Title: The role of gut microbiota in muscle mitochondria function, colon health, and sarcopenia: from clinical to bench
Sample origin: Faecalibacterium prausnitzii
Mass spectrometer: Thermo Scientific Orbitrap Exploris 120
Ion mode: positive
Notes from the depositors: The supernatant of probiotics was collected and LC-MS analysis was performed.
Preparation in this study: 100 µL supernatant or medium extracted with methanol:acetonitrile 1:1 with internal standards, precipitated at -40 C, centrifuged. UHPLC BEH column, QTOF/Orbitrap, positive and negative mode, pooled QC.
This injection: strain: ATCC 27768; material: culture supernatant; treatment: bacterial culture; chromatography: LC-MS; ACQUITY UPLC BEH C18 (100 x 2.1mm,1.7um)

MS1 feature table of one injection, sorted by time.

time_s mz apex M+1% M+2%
246 639.3 4.2e5 - -
246 520.2 2.3e5 - -
246 575.3 2.4e6 - -
246 404.1 9.2e5 - -
246 292.1 5.9e5 - -
246 323.7 5.3e5 - -
246 178.1 4.3e5 - -
246 523.2 4.2e5 - -
246 769.4 3.0e5 - -
246 268.1 2.8e5 - -
247 511.3 3.3e6 25 -
247 293.1 2.2e6 - -
247 381.1 2.0e6 - -
247 486.2 8.7e5 - -
247 333.1 6.9e5 - -
247 192.1 6.0e5 - -
247 308.2 4.1e5 - -
247 334.2 4.1e5 - -
247 282.1 3.8e5 - -
247 659.3 3.6e5 - -
247 212.1 3.4e5 - -
247 628.3 3.1e5 - -
247 440.2 2.8e5 - -
247 743.4 2.7e5 - -
247 465.8 2.5e5 - -
248 382.7 3.5e6 - -
248 501.2 2.3e6 - -
248 276.1 1.8e6 - -
248 341.2 1.5e6 - -
248 735.3 1.4e6 39 -
248 529.3 1.4e6 - -
248 719.3 8.6e5 29 -
248 542.2 4.9e5 - -
248 568.3 4.4e5 - -
248 744.4 3.4e5 - -
248 771.4 2.8e5 - -
248 621.3 2.4e5 - -
248 594.2 3.5e6 25 -
248 649.8 3.3e6 19 -
248 414.2 2.5e6 - -
